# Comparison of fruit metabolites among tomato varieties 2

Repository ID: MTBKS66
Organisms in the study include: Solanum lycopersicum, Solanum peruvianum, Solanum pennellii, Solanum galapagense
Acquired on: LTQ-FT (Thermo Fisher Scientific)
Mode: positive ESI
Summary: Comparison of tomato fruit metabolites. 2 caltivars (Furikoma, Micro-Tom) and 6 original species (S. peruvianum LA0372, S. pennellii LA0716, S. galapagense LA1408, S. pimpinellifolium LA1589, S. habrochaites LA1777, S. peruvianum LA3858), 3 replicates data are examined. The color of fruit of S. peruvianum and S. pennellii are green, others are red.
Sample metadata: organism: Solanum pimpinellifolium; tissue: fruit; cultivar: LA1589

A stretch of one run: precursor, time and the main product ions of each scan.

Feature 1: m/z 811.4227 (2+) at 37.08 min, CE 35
STRONG [over 30%]: m/z 680.422; 736.787; 737.460
MEDIUM [5 to 30%]: m/z 666.442; 722.839; 728.178; 788.514; 793.667; 1165.515; 1222.459

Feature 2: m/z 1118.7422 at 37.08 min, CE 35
STRONG [over 30%]: m/z 579.808; 697.102; 776.343; 956.810; 1074.496
MEDIUM [5 to 30%]: m/z 610.413; 946.656; 1020.636; 1088.894

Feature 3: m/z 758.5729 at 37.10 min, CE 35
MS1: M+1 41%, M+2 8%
STRONG [over 30%]: m/z 496.289; 502.426; 596.243; 740.467
MEDIUM [5 to 30%]: m/z 356.031; 505.137; 520.364; 575.394; 578.053; 683.086

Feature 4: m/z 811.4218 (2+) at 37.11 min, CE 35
STRONG [over 30%]: m/z 680.219; 736.922
MEDIUM [5 to 30%]: m/z 666.246; 680.999; 722.719; 788.293; 788.991; 1066.484; 1165.553; 1222.577

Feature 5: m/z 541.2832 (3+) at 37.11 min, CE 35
STRONG [over 30%]: m/z 736.508
MEDIUM [5 to 30%]: m/z 491.359; 509.680; 525.505
WEAK [up to 5%]: m/z 497.872; 679.840; 680.448

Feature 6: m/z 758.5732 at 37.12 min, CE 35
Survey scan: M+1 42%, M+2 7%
STRONG [over 30%]: m/z 478.218; 479.493; 496.496; 502.097; 520.156; 596.394; 617.764; 741.400
MEDIUM [5 to 30%]: m/z 444.927; 682.125

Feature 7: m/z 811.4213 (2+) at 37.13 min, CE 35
STRONG [over 30%]: m/z 680.229; 736.799
MEDIUM [5 to 30%]: m/z 666.272; 680.990; 722.893; 737.500; 788.521; 1164.447; 1165.530; 1222.575

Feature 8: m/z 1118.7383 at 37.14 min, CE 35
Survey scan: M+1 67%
STRONG [over 30%]: m/z 449.163; 609.351; 649.352; 672.508; 794.619; 826.093; 896.214; 908.622; 1100.754
MEDIUM [5 to 30%]: m/z 707.448

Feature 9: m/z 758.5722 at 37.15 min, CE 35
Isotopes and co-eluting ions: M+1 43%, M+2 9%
STRONG [over 30%]: m/z 478.308; 496.197; 502.469
MEDIUM [5 to 30%]: m/z 492.329; 520.207; 529.549; 575.563; 617.476; 641.361; 740.301

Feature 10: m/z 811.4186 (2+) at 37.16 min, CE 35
STRONG [over 30%]: m/z 680.245; 736.778; 737.477
MEDIUM [5 to 30%]: m/z 666.216; 680.964; 722.952; 788.496; 794.095; 1164.443; 1165.512

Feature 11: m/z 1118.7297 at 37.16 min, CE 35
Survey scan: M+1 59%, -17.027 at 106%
STRONG [over 30%]: m/z 610.569; 956.771; 986.517; 989.206; 1100.461
MEDIUM [5 to 30%]: m/z 486.200; 614.508; 682.377; 794.309; 800.900

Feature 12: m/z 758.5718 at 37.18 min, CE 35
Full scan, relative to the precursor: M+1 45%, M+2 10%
STRONG [over 30%]: m/z 496.336; 502.354
MEDIUM [5 to 30%]: m/z 327.095; 478.231; 547.186; 575.509; 617.728; 657.708; 725.341; 740.904

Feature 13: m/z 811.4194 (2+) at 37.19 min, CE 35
STRONG [over 30%]: m/z 680.259; 736.772; 737.479
MEDIUM [5 to 30%]: m/z 666.180; 680.966; 722.780; 788.534; 1164.516; 1165.528; 1222.513

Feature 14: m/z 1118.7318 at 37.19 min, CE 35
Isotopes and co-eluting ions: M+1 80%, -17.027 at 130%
STRONG [over 30%]: m/z 448.051; 841.583; 907.438; 956.224; 986.635; 1082.519; 1091.721
MEDIUM [5 to 30%]: m/z 373.143; 811.374; 827.495

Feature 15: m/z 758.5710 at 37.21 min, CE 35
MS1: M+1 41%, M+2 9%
STRONG [over 30%]: m/z 478.401; 496.334; 502.470
MEDIUM [5 to 30%]: m/z 533.508; 571.007; 578.446; 596.529; 617.575; 713.017; 740.405

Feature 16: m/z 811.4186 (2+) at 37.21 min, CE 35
STRONG [over 30%]: m/z 680.282; 736.953
MEDIUM [5 to 30%]: m/z 666.501; 680.986; 723.029; 788.290; 789.077; 793.521; 1165.534; 1222.521

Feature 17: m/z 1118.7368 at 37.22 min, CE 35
STRONG [over 30%]: m/z 609.202; 696.557; 794.340; 926.878; 942.940; 956.607; 972.573
MEDIUM [5 to 30%]: m/z 659.633; 1012.204; 1016.727

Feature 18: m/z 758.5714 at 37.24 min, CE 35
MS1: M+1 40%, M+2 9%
STRONG [over 30%]: m/z 478.341; 496.361; 502.289; 575.510; 596.483; 640.770; 658.294; 740.456
MEDIUM [5 to 30%]: m/z 475.422; 630.372

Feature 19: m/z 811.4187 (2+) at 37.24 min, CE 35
STRONG [over 30%]: m/z 680.251; 736.810; 737.410
MEDIUM [5 to 30%]: m/z 666.175; 680.939; 723.188; 788.299; 793.634; 1066.553; 1165.521

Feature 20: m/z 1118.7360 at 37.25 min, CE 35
STRONG [over 30%]: m/z 444.044; 501.701; 609.671; 777.432; 1013.853; 1100.538
MEDIUM [5 to 30%]: m/z 584.331; 827.270; 956.436; 971.456

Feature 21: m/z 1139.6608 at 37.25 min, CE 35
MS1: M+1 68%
STRONG [over 30%]: m/z 1081.541; 1121.565
WEAK [up to 5%]: m/z 1010.500; 1053.564; 1082.507; 1111.630

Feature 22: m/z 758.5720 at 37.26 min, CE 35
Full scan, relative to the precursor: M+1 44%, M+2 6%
STRONG [over 30%]: m/z 344.812; 496.562; 502.408; 602.552; 712.622
MEDIUM [5 to 30%]: m/z 478.242; 596.349; 617.357; 711.140; 740.041

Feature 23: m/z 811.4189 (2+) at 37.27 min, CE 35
STRONG [over 30%]: m/z 680.278; 736.764; 737.448
MEDIUM [5 to 30%]: m/z 666.221; 680.956; 722.827; 788.335; 789.070; 1164.568; 1165.571

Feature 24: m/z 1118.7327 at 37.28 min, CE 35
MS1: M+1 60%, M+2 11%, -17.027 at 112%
STRONG [over 30%]: m/z 621.194; 644.397; 647.553; 920.498; 956.475; 994.882; 1005.979; 1060.630
MEDIUM [5 to 30%]: m/z 832.910; 1100.717

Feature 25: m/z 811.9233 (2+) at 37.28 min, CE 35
STRONG [over 30%]: m/z 680.576; 737.467; 788.962
MEDIUM [5 to 30%]: m/z 666.618; 681.448; 723.168; 736.656; 794.539; 1165.488; 1166.500

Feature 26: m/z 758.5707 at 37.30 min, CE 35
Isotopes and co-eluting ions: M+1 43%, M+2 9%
STRONG [over 30%]: m/z 496.211; 502.439; 596.438; 670.412; 740.381
MEDIUM [5 to 30%]: m/z 443.488; 565.595; 575.691; 576.621; 658.233

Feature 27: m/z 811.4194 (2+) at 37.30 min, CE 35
STRONG [over 30%]: m/z 680.358; 736.803
MEDIUM [5 to 30%]: m/z 666.246; 722.951; 737.542; 788.298; 793.603; 1066.420; 1164.487; 1165.511

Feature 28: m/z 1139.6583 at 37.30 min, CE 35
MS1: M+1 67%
STRONG [over 30%]: m/z 1081.578; 1121.592
WEAK [up to 5%]: m/z 1010.608; 1053.517; 1082.561; 1111.651

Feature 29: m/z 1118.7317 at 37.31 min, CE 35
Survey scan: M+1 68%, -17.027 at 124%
STRONG [over 30%]: m/z 527.260; 583.340; 610.164; 647.605; 649.240; 680.842; 710.320; 961.568; 1061.277; 1100.345

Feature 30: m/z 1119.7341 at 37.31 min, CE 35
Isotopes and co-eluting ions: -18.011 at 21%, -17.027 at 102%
STRONG [over 30%]: m/z 486.245; 609.314; 760.964; 807.714; 839.386; 851.416; 957.366
MEDIUM [5 to 30%]: m/z 675.570; 972.738; 990.447

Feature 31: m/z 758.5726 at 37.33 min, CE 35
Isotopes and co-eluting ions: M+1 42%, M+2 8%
STRONG [over 30%]: m/z 478.231; 496.367; 502.371; 658.328; 670.090; 712.355; 740.058; 740.683
MEDIUM [5 to 30%]: m/z 452.477; 575.758

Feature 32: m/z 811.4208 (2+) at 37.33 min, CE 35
STRONG [over 30%]: m/z 680.251; 736.771; 737.465
MEDIUM [5 to 30%]: m/z 666.257; 681.013; 722.792; 788.324; 793.698; 1165.554; 1222.501

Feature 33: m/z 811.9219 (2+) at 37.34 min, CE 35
STRONG [over 30%]: m/z 680.605; 737.440
MEDIUM [5 to 30%]: m/z 666.658; 681.404; 723.248; 736.702; 788.997; 794.243; 1165.566; 1166.551

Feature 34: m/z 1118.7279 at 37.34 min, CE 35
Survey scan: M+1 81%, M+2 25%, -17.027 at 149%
STRONG [over 30%]: m/z 971.050; 987.304; 1100.923
MEDIUM [5 to 30%]: m/z 601.225; 610.347; 794.041; 806.764; 832.560; 956.524; 978.115

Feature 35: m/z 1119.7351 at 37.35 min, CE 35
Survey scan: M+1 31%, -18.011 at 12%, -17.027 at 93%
STRONG [over 30%]: m/z 537.090; 788.796; 1008.878; 1073.129; 1087.504
MEDIUM [5 to 30%]: m/z 1075.829

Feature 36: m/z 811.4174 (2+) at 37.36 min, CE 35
STRONG [over 30%]: m/z 680.185; 736.743
MEDIUM [5 to 30%]: m/z 666.306; 681.017; 722.941; 737.464; 788.509; 794.113; 1165.472; 1222.577

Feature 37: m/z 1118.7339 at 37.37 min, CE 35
STRONG [over 30%]: m/z 430.440; 485.245; 705.390; 840.305; 900.176; 1006.430; 1086.464
MEDIUM [5 to 30%]: m/z 504.384; 552.253; 609.971

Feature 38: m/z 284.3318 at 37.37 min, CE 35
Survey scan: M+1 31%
STRONG [over 30%]: m/z 152.202; 204.117; 224.835; 239.161; 242.109; 246.229; 257.286; 266.332; 269.325; 274.745

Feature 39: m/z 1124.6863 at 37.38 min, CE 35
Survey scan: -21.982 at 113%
STRONG [over 30%]: m/z 1065.565; 1066.598
MEDIUM [5 to 30%]: m/z 995.643; 1105.793; 1106.648
WEAK [up to 5%]: m/z 994.503; 1038.564; 1067.683; 1096.649

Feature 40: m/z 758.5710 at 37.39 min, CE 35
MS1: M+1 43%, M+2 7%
STRONG [over 30%]: m/z 478.498; 496.296; 502.451; 519.899; 658.218; 740.414
MEDIUM [5 to 30%]: m/z 573.406; 596.470; 617.607; 723.281

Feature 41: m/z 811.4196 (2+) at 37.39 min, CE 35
STRONG [over 30%]: m/z 680.426; 736.900
MEDIUM [5 to 30%]: m/z 666.403; 722.574; 723.235; 737.917; 788.456; 793.633; 1165.546; 1222.647

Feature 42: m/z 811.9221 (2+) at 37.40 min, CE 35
STRONG [over 30%]: m/z 680.945; 736.695; 737.442
MEDIUM [5 to 30%]: m/z 666.754; 680.162; 723.497; 788.818; 794.151; 1165.445; 1166.478

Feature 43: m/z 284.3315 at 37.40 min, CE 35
STRONG [over 30%]: m/z 85.118; 147.158; 223.061; 240.048; 241.859; 246.186; 248.059; 248.862; 251.269; 266.072

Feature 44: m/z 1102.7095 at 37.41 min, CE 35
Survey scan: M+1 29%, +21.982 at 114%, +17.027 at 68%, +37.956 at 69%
STRONG [over 30%]: m/z 665.250; 666.291; 1084.589
MEDIUM [5 to 30%]: m/z 485.298; 486.266; 647.366; 648.313; 892.354; 971.423; 1044.464

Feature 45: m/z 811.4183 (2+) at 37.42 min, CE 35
STRONG [over 30%]: m/z 680.567; 736.909
MEDIUM [5 to 30%]: m/z 666.507; 679.957; 723.076; 788.322; 793.598; 1066.434; 1164.648; 1165.519

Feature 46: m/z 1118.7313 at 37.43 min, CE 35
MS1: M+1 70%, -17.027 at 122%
STRONG [over 30%]: m/z 489.223; 529.242; 578.269; 956.559
MEDIUM [5 to 30%]: m/z 794.544; 795.535; 798.112; 919.316; 938.535; 939.179

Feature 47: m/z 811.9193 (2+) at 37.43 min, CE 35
STRONG [over 30%]: m/z 681.008; 737.173
MEDIUM [5 to 30%]: m/z 666.234; 680.192; 723.301; 737.998; 789.048; 794.128; 1165.519; 1166.523

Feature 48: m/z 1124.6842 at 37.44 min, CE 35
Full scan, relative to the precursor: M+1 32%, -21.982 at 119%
STRONG [over 30%]: m/z 1065.635; 1066.602
MEDIUM [5 to 30%]: m/z 995.687; 1105.637; 1106.629
WEAK [up to 5%]: m/z 864.469; 994.611; 1038.613; 1067.530; 1096.627

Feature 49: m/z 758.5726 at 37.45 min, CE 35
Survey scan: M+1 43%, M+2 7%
STRONG [over 30%]: m/z 496.454; 502.438; 658.483
MEDIUM [5 to 30%]: m/z 273.052; 429.814; 456.243; 478.577; 660.346; 730.558; 740.291

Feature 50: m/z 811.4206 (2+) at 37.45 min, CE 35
STRONG [over 30%]: m/z 680.270; 736.768; 737.484
MEDIUM [5 to 30%]: m/z 666.277; 681.041; 722.849; 788.523; 793.592; 1165.487; 1222.520

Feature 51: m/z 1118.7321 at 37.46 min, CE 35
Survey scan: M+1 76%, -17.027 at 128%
STRONG [over 30%]: m/z 832.625; 939.926
MEDIUM [5 to 30%]: m/z 364.409; 616.217; 634.502; 790.676; 794.371; 956.024; 1081.786; 1100.569

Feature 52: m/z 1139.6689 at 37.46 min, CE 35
STRONG [over 30%]: m/z 1081.579; 1121.636
WEAK [up to 5%]: m/z 1010.509; 1053.493; 1082.634; 1111.570

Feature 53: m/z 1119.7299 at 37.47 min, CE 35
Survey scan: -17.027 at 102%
STRONG [over 30%]: m/z 603.331; 794.901; 850.377
MEDIUM [5 to 30%]: m/z 474.414; 653.474; 706.308; 719.018; 799.410; 841.645; 909.924

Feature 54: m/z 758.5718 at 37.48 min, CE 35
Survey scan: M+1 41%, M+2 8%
STRONG [over 30%]: m/z 496.590; 502.387; 575.735; 740.220
MEDIUM [5 to 30%]: m/z 468.262; 478.400; 503.192; 520.295; 561.506; 612.178

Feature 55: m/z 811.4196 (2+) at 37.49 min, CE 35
STRONG [over 30%]: m/z 680.241; 736.784; 737.500
MEDIUM [5 to 30%]: m/z 666.202; 680.999; 722.802; 788.497; 793.545; 1165.548; 1222.516

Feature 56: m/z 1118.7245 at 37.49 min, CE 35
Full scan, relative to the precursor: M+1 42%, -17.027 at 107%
STRONG [over 30%]: m/z 829.618; 944.834; 956.169
MEDIUM [5 to 30%]: m/z 600.472; 811.802; 948.753; 1029.748; 1100.498

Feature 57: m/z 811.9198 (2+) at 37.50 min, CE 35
STRONG [over 30%]: m/z 680.944; 736.725; 737.496
MEDIUM [5 to 30%]: m/z 666.846; 680.191; 723.128; 789.091; 794.548; 1165.524; 1166.548

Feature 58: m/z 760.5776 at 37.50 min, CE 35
STRONG [over 30%]: m/z 575.501
MEDIUM [5 to 30%]: m/z 619.330; 662.744; 714.545; 724.531; 742.332
WEAK [up to 5%]: m/z 577.258; 598.663; 686.547; 706.986

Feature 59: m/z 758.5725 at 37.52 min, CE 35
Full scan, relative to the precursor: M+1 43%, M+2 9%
STRONG [over 30%]: m/z 375.674; 478.312; 496.156; 502.135
MEDIUM [5 to 30%]: m/z 617.444; 658.279; 708.124; 712.367; 717.131; 740.421

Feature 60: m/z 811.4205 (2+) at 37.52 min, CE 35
STRONG [over 30%]: m/z 680.233; 736.766; 737.460
MEDIUM [5 to 30%]: m/z 666.262; 681.002; 722.777; 788.361; 793.947; 1164.622; 1165.565

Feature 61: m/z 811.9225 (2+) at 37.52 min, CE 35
STRONG [over 30%]: m/z 680.961; 736.574; 737.280; 789.010
MEDIUM [5 to 30%]: m/z 680.252; 723.495; 737.935; 794.492; 1165.494; 1166.556

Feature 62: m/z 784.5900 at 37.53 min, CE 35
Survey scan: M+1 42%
STRONG [over 30%]: m/z 501.869; 504.587; 522.389; 643.307; 686.846; 695.170; 703.674; 709.932; 718.408; 725.543

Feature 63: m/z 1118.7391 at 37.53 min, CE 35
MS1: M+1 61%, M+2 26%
STRONG [over 30%]: m/z 487.358; 609.355; 665.086; 776.456; 791.185; 793.993; 809.418; 829.168; 926.798; 956.323

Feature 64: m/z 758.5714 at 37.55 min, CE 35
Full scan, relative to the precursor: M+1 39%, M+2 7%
STRONG [over 30%]: m/z 478.218; 496.344; 502.368
MEDIUM [5 to 30%]: m/z 258.032; 308.272; 520.248; 626.958; 712.573; 722.416; 740.039

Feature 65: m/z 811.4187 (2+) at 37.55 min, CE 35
STRONG [over 30%]: m/z 680.345; 736.786; 737.457
MEDIUM [5 to 30%]: m/z 666.553; 723.058; 788.252; 793.657; 1066.450; 1164.472; 1165.485

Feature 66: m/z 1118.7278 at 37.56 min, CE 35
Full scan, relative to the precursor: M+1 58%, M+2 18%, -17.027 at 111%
STRONG [over 30%]: m/z 335.720; 609.148; 630.535; 666.127; 827.371; 902.198; 954.387; 956.121; 1026.679
MEDIUM [5 to 30%]: m/z 631.704

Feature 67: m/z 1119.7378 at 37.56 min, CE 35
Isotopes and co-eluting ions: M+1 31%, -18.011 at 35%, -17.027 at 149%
STRONG [over 30%]: m/z 666.056; 921.461; 939.556; 1065.238; 1099.298; 1101.418
MEDIUM [5 to 30%]: m/z 577.520; 956.360; 957.495; 1031.441

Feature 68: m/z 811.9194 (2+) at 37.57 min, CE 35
STRONG [over 30%]: m/z 680.663; 736.684; 737.355; 789.034
MEDIUM [5 to 30%]: m/z 666.310; 667.120; 723.377; 738.093; 1165.622; 1166.502

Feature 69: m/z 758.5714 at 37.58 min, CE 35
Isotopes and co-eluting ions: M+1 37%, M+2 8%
STRONG [over 30%]: m/z 478.353; 502.242; 740.252
MEDIUM [5 to 30%]: m/z 229.290; 445.233; 496.510; 520.231; 537.509; 658.378
WEAK [up to 5%]: m/z 617.525

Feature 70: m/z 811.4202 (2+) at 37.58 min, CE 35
STRONG [over 30%]: m/z 680.237; 736.910
MEDIUM [5 to 30%]: m/z 666.345; 680.919; 722.814; 788.346; 789.018; 793.502; 1164.492; 1165.515

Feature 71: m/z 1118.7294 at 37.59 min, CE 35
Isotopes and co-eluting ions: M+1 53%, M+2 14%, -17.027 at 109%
STRONG [over 30%]: m/z 956.099
MEDIUM [5 to 30%]: m/z 509.611; 610.073; 683.323; 689.517; 909.347; 922.563; 938.732; 1081.099; 1100.897

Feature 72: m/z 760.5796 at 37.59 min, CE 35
STRONG [over 30%]: m/z 575.529
MEDIUM [5 to 30%]: m/z 325.076; 498.000; 503.610; 619.471; 700.373; 726.357; 742.489; 745.267
WEAK [up to 5%]: m/z 479.382

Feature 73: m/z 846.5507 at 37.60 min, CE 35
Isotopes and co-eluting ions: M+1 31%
STRONG [over 30%]: m/z 666.286; 715.549; 768.442; 772.012; 772.865; 810.429; 828.278
MEDIUM [5 to 30%]: m/z 728.344; 757.846; 829.164

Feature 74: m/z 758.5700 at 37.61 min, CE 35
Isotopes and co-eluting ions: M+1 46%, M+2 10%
STRONG [over 30%]: m/z 478.459; 496.480; 502.264
MEDIUM [5 to 30%]: m/z 233.125; 498.595; 520.159; 566.476; 573.347; 704.309; 712.470

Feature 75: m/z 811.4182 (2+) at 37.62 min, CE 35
STRONG [over 30%]: m/z 680.226; 736.765; 737.446
MEDIUM [5 to 30%]: m/z 666.177; 680.969; 722.819; 788.479; 1066.529; 1164.530; 1165.531

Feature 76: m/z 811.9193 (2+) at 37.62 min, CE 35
STRONG [over 30%]: m/z 680.604; 736.762; 737.489
MEDIUM [5 to 30%]: m/z 666.655; 681.461; 723.508; 788.861; 794.104; 1165.520; 1166.518

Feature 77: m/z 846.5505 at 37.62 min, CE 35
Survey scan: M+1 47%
STRONG [over 30%]: m/z 666.243; 771.820; 828.378
MEDIUM [5 to 30%]: m/z 606.541; 684.189; 701.837; 715.700; 768.522; 772.550; 837.580

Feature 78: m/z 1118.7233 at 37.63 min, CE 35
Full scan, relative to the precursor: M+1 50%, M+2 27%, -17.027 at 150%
STRONG [over 30%]: m/z 794.378; 800.520; 860.385; 956.425; 989.199
MEDIUM [5 to 30%]: m/z 844.374; 875.132; 938.496; 1000.503; 1100.300

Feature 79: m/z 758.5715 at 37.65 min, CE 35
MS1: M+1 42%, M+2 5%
STRONG [over 30%]: m/z 478.140; 496.254; 502.337; 520.182; 575.782; 742.397
MEDIUM [5 to 30%]: m/z 303.285; 522.370; 596.620; 740.196

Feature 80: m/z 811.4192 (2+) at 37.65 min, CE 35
STRONG [over 30%]: m/z 680.371; 736.800; 737.557
MEDIUM [5 to 30%]: m/z 666.410; 722.949; 788.326; 789.023; 793.787; 1165.551; 1222.527

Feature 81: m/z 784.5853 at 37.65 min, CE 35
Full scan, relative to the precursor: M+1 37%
STRONG [over 30%]: m/z 400.201; 470.458; 502.541; 520.130; 522.152; 561.109; 643.596; 644.331; 725.288; 766.594

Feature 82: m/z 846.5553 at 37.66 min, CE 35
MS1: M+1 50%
STRONG [over 30%]: m/z 772.176; 828.406
MEDIUM [5 to 30%]: m/z 666.417; 683.662; 728.449; 758.088; 768.450; 810.336; 811.240; 815.533

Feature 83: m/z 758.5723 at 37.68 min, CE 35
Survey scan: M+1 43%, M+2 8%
STRONG [over 30%]: m/z 478.377; 496.318; 502.380; 575.461; 617.621
MEDIUM [5 to 30%]: m/z 273.065; 480.326; 511.055; 520.067; 522.691

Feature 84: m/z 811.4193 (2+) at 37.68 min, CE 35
STRONG [over 30%]: m/z 680.250; 736.750; 737.474
MEDIUM [5 to 30%]: m/z 666.199; 680.965; 722.832; 788.673; 793.731; 1164.622; 1165.580

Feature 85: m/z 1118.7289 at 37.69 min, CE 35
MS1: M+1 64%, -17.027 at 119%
STRONG [over 30%]: m/z 795.495; 827.643; 849.847; 856.724; 857.436; 956.466; 1030.413; 1100.268
MEDIUM [5 to 30%]: m/z 553.244; 858.390

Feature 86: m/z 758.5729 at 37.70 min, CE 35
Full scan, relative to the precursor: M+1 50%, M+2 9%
STRONG [over 30%]: m/z 496.289; 502.374
MEDIUM [5 to 30%]: m/z 478.466; 510.459; 569.815; 597.911; 616.519; 617.170; 697.172; 705.360

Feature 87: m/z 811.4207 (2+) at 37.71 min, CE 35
STRONG [over 30%]: m/z 680.473; 737.004
MEDIUM [5 to 30%]: m/z 666.229; 679.801; 723.147; 736.318; 788.294; 1066.492; 1165.543; 1222.504

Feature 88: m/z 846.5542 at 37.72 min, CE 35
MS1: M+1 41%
STRONG [over 30%]: m/z 666.296; 768.394; 828.402
MEDIUM [5 to 30%]: m/z 672.010; 684.326; 715.626; 772.195; 802.072; 810.351; 824.082

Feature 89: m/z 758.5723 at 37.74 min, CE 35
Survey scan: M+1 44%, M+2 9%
STRONG [over 30%]: m/z 496.333; 502.310
MEDIUM [5 to 30%]: m/z 478.362; 575.317; 594.087; 648.318; 658.550; 722.164; 740.522; 741.466

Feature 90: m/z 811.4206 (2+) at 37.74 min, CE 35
STRONG [over 30%]: m/z 680.264; 736.788; 737.490
MEDIUM [5 to 30%]: m/z 666.296; 680.972; 788.513; 793.688; 1066.574; 1165.573; 1222.481

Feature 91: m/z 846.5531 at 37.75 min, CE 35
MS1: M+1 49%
STRONG [over 30%]: m/z 772.745; 828.448
MEDIUM [5 to 30%]: m/z 684.316; 701.883; 758.593; 768.758; 771.944; 781.016; 829.482; 837.069

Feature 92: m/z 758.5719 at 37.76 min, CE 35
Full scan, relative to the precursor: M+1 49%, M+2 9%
STRONG [over 30%]: m/z 478.286; 496.400; 502.381; 617.244; 740.453
MEDIUM [5 to 30%]: m/z 421.930; 510.433; 520.630; 596.751; 641.503

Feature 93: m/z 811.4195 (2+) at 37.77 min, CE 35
STRONG [over 30%]: m/z 680.267; 736.813
MEDIUM [5 to 30%]: m/z 666.207; 680.968; 722.762; 737.532; 788.555; 793.652; 1165.476; 1222.582

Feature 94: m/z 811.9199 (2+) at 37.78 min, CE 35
STRONG [over 30%]: m/z 680.352; 681.037; 736.759; 737.391
MEDIUM [5 to 30%]: m/z 723.198; 738.025; 788.851; 794.148; 1165.498; 1166.567

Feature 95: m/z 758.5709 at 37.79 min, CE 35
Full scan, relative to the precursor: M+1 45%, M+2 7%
STRONG [over 30%]: m/z 478.263; 496.362; 502.227; 575.412; 599.110; 635.119; 658.323; 727.325
MEDIUM [5 to 30%]: m/z 585.403; 611.577

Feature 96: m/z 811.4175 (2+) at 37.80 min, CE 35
STRONG [over 30%]: m/z 680.609; 737.032
MEDIUM [5 to 30%]: m/z 666.472; 679.989; 722.930; 736.369; 788.288; 793.628; 1165.532; 1222.530

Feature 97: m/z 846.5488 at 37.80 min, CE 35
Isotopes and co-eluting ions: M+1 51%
STRONG [over 30%]: m/z 728.286; 772.244; 810.361; 828.325
MEDIUM [5 to 30%]: m/z 684.313; 715.498; 772.882; 788.144; 792.561; 812.325

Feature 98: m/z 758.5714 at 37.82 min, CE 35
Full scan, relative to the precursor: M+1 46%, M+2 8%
STRONG [over 30%]: m/z 478.356; 496.236; 502.551
MEDIUM [5 to 30%]: m/z 357.297; 422.404; 501.896; 609.416; 617.809; 676.980; 725.983

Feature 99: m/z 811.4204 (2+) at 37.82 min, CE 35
STRONG [over 30%]: m/z 680.230; 736.776; 737.454
MEDIUM [5 to 30%]: m/z 666.252; 681.035; 722.785; 788.475; 1164.407; 1165.494; 1222.561

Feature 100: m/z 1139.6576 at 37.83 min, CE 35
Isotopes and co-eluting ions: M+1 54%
STRONG [over 30%]: m/z 1081.564; 1121.556
WEAK [up to 5%]: m/z 1010.498; 1053.550; 1082.599; 1111.508
